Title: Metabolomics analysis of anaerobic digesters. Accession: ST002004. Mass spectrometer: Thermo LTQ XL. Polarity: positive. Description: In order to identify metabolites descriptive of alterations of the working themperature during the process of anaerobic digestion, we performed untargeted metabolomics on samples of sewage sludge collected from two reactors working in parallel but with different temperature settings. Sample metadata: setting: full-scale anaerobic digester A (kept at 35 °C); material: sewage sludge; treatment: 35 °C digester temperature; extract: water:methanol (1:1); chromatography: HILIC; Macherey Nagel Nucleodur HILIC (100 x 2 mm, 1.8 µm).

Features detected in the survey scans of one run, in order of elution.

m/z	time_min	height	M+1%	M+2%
165.109	21.74	3.2e5	-	-
104.992	21.74	1.6e4	-	-
326.067	21.75	1.3e4	-	-
212.086	21.75	1.1e4	-	-
382.028	21.75	9.0e3	-	-
77.071	21.77	1.3e4	-	-
166.106	21.78	1.8e5	-	-
164.116	21.81	2.7e4	-	-
330.336	21.81	1.1e4	-	-
81.988	21.83	2.6e4	-	-
146.093	21.86	1.6e4	-	-
64.015	21.87	3.3e5	-	-
165.109	21.87	3.0e5	-	-
136.940	21.87	4.7e4	-	-
117.113	21.87	4.1e4	-	-
286.120	21.89	1.8e4	-	-
378.321	21.89	9.2e3	-	-
104.107	21.90	9.6e3	-	-
164.107	21.92	9.5e4	-	-
165.107	21.92	1.8e4	-	-
503.376	21.92	8.8e3	-	-
242.087	21.93	1.8e4	-	-
325.073	21.93	1.5e4	-	-
268.099	21.93	1.0e4	-	-
60.044	21.95	3.6e5	-	-
164.103	21.95	2.7e4	-	-
166.116	21.95	9.5e3	-	-
326.067	21.96	1.0e4	-	-
164.171	21.98	1.6e4	-	-
59.061	22.01	1.5e4	-	-
286.108	22.01	1.4e4	-	-
286.120	22.02	1.6e4	-	-
114.091	22.02	1.4e4	-	-
81.044	22.02	1.1e4	-	-
59.060	22.04	2.1e4	-	-
64.015	22.05	2.3e5	-	-
164.103	22.05	3.3e4	-	-
164.123	22.05	9.3e3	-	-
104.107	22.08	1.0e4	-	-
96.921	22.08	1.0e4	-	-
326.067	22.08	9.3e3	-	-
288.118	22.08	8.7e3	-	-
165.109	22.10	3.0e5	-	-
164.106	22.10	7.3e4	-	-
302.305	22.10	1.7e4	-	-
328.321	22.10	9.4e3	-	-
80.993	22.10	9.1e3	-	-
64.015	22.11	3.4e5	-	-
590.424	22.11	1.2e4	-	-
82.970	22.11	9.0e3	-	-
140.001	22.13	1.0e5	-	-
204.995	22.13	9.4e3	-	-
167.110	22.13	9.1e3	-	-
267.172	22.16	8.7e3	-	-
398.003	22.17	1.1e4	-	-
458.350	22.19	1.5e4	-	-
164.140	22.20	1.5e4	-	-
165.109	22.22	2.9e5	5	-
146.093	22.22	2.1e4	-	-
172.152	22.22	1.1e4	-	-
59.062	22.25	1.3e4	-	-
123.091	22.27	3.5e5	4	-
60.044	22.28	3.9e5	-	-
289.113	22.31	9.9e3	-	-
222.005	22.33	9.5e3	-	-
64.015	22.34	2.7e5	-	-
222.163	22.34	1.4e4	-	-
165.109	22.37	2.9e5	-	-
112.895	22.37	2.7e4	-	-
64.015	22.39	3.1e5	-	-
406.202	22.39	1.5e4	-	-
81.044	22.39	1.0e4	-	-
247.210	22.39	9.4e3	-	-
164.123	22.40	9.1e3	-	-
60.057	22.42	9.3e3	-	-
104.107	22.43	1.6e4	-	-
325.072	22.45	1.2e4	-	-
81.987	22.46	2.3e4	-	-
286.107	22.46	1.3e4	-	-
288.117	22.48	9.6e3	-	-
164.140	22.49	1.2e4	-	-
164.095	22.49	9.7e3	-	-
165.109	22.52	2.7e5	-	-
164.106	22.57	7.5e4	-	-
479.279	22.57	1.3e4	-	-
267.171	22.57	9.1e3	-	-
123.091	22.58	3.4e5	-	-
164.117	22.61	1.6e4	-	-
120.966	22.61	1.6e4	-	-
164.097	22.63	1.1e4	-	-
123.091	22.64	3.6e5	-	-
165.109	22.64	2.6e5	-	-
164.107	22.64	7.2e4	-	-
81.987	22.64	2.7e4	-	-
268.097	22.66	1.9e4	-	-
590.425	22.66	8.8e3	-	-
151.096	22.67	9.5e3	-	-
288.117	22.69	1.2e4	-	-
56.049	22.69	1.1e4	-	-
164.101	22.69	1.1e4	-	-
224.128	22.69	9.6e3	-	-
140.001	22.73	7.6e4	-	-
263.178	22.79	1.0e4	-	-
242.087	22.79	1.0e4	-	-
123.091	22.82	3.5e5	-	-
64.015	22.82	2.9e5	-	-
268.103	22.82	1.2e4	-	-
326.068	22.82	1.1e4	-	-
60.057	22.82	9.3e3	-	-
146.093	22.84	2.6e4	-	-
325.073	22.84	1.3e4	-	-
114.091	22.86	2.0e4	-	-
326.066	22.86	1.2e4	-	-
81.987	22.90	2.2e4	-	-
112.895	22.92	2.5e4	-	-
146.094	22.92	1.7e4	-	-
178.125	22.93	2.1e4	-	-
81.044	22.93	1.1e4	-	-
60.044	22.95	4.1e5	-	-
123.091	22.95	3.2e5	-	-
165.109	22.95	2.5e5	-	-
212.087	22.96	1.4e4	-	-
267.171	22.96	1.0e4	-	-
398.003	22.99	9.3e3	-	-
123.091	23.02	2.8e5	-	-
74.096	23.02	8.2e4	-	-
165.109	23.04	2.5e5	-	-
64.015	23.07	2.5e5	-	-
60.044	23.11	3.6e5	-	-
117.113	23.11	6.5e4	-	-
165.109	23.13	2.4e5	-	-
286.119	23.13	2.6e4	-	-
286.107	23.13	1.4e4	-	-
164.106	23.16	4.6e4	-	-
286.106	23.17	1.1e4	-	-
164.124	23.17	1.0e4	-	-
64.015	23.19	2.8e5	-	-
164.140	23.19	1.4e4	-	-
286.122	23.19	9.5e3	-	-
140.001	23.20	7.3e4	-	-
164.079	23.20	1.4e4	-	-
165.107	23.20	1.1e4	-	-
263.178	23.20	9.1e3	-	-
164.102	23.22	1.6e4	-	-
178.125	23.22	1.5e4	-	-
123.091	23.23	2.9e5	-	-
74.096	23.23	7.9e4	-	-
146.093	23.23	2.0e4	-	-
268.098	23.23	1.7e4	-	-
449.216	23.23	1.0e4	-	-
64.015	23.25	2.4e5	-	-
268.103	23.25	1.0e4	-	-
60.044	23.26	3.8e5	-	-
104.992	23.26	1.4e4	-	-
146.094	23.28	1.5e4	-	-
124.095	23.28	8.7e3	-	-
164.140	23.32	1.3e4	-	-
199.039	23.34	1.4e4	-	-
328.321	23.34	9.4e3	-	-
79.988	23.34	9.0e3	-	-
112.895	23.35	2.3e4	-	-
165.109	23.37	2.2e5	-	-
326.066	23.37	1.1e4	-	-
164.079	23.38	1.1e4	-	-
105.042	23.40	1.5e4	-	-
356.352	23.40	8.8e3	-	-
458.350	23.43	1.5e4	-	-
207.159	23.43	8.8e3	-	-
378.321	23.45	9.3e3	-	-
164.107	23.46	6.5e4	-	-
286.108	23.46	1.4e4	-	-
479.278	23.48	9.5e3	-	-
60.044	23.49	4.0e5	-	-
105.042	23.51	1.1e4	-	-
81.987	23.52	1.8e4	-	-
96.921	23.55	1.3e4	-	-
64.015	23.58	2.7e5	-	-
95.060	23.58	1.0e4	-	-
399.999	23.58	1.0e4	-	-
114.091	23.61	1.0e4	-	-
192.141	23.64	2.4e4	-	-
120.966	23.64	1.4e4	-	-
146.099	23.64	1.1e4	-	-
164.119	23.66	1.2e4	-	-
104.992	23.66	1.1e4	-	-
288.118	23.66	9.9e3	-	-
164.106	23.67	5.5e4	-	-
164.114	23.67	4.2e4	-	-
394.352	23.67	9.7e3	-	-
123.091	23.69	2.5e5	-	-
176.139	23.69	5.8e4	-	-
165.109	23.70	2.0e5	-	-
64.015	23.72	2.6e5	-	-
81.044	23.75	1.2e4	-	-
77.071	23.75	1.0e4	-	-
281.188	23.75	9.4e3	-	-
118.086	23.76	1.1e5	-	-
268.103	23.76	1.1e4	-	-
263.178	23.76	8.9e3	-	-
123.091	23.78	2.9e5	-	-
222.163	23.78	1.5e4	-	-
326.067	23.78	8.7e3	-	-
117.113	23.79	1.2e5	-	-
96.921	23.79	1.4e4	-	-
146.093	23.79	1.3e4	-	-
325.072	23.79	9.9e3	-	-
288.117	23.82	1.2e4	-	-
60.044	23.86	3.7e5	-	-
328.321	23.86	1.0e4	-	-
164.106	23.87	5.9e4	-	-
146.094	23.89	1.8e4	-	-
64.015	23.90	2.8e5	-	-
123.091	23.92	1.9e5	-	-
330.336	23.92	9.7e3	-	-
64.015	23.99	2.5e5	-	-
123.091	23.99	2.4e5	-	-
114.091	23.99	1.3e4	-	-
140.001	24.01	3.3e4	-	-
268.097	24.01	1.2e4	-	-
81.987	24.02	1.9e4	-	-
140.001	24.07	3.7e4	-	-
164.079	24.08	1.2e4	-	-
60.044	24.10	3.6e5	-	-
164.107	24.10	5.2e4	-	-
286.107	24.10	1.2e4	-	-
79.990	24.10	1.0e4	-	-
382.028	24.10	1.0e4	-	-
146.094	24.10	9.2e3	-	-
64.015	24.11	2.6e5	-	-
286.118	24.11	2.1e4	-	-
164.140	24.11	9.5e3	-	-
166.114	24.11	9.3e3	-	-
394.352	24.13	8.9e3	-	-
164.121	24.14	9.1e3	-	-
60.044	24.16	3.7e5	-	-
118.086	24.17	1.1e5	-	-
104.992	24.17	1.0e4	-	-
124.095	24.17	9.0e3	-	-
165.109	24.19	1.5e5	-	-
81.044	24.22	9.0e3	-	-
79.989	24.24	3.3e5	-	-
123.091	24.27	2.2e5	-	-
415.324	24.27	8.8e3	-	-
79.989	24.30	4.0e5	-	-
287.116	24.31	6.7e4	-	-
120.966	24.31	1.8e4	-	-
83.060	24.33	1.3e4	-	-
64.015	24.34	2.5e5	-	-
81.987	24.34	1.9e4	-	-
59.061	24.34	1.3e4	-	-
146.094	24.34	9.3e3	-	-
164.107	24.37	4.7e4	-	-
124.087	24.40	9.0e3	-	-
164.116	24.45	2.0e4	-	-
164.103	24.48	1.3e4	-	-
286.108	24.50	9.6e3	-	-
64.015	24.51	2.4e5	-	-
268.097	24.51	1.3e4	-	-
325.072	24.53	1.5e4	-	-
268.099	24.60	9.1e3	-	-
83.060	24.63	8.9e3	-	-
164.106	24.65	2.2e4	-	-
60.044	24.66	3.3e5	-	-
64.015	24.66	2.3e5	-	-
326.066	24.66	9.8e3	-	-
165.109	24.69	9.6e4	-	-
64.015	24.73	2.3e5	-	-
120.966	24.74	1.4e4	-	-
60.044	24.85	3.3e5	-	-
375.250	24.85	8.8e3	-	-
64.015	24.86	2.2e5	-	-
79.989	24.91	3.8e5	-	-
64.015	24.92	2.5e5	-	-
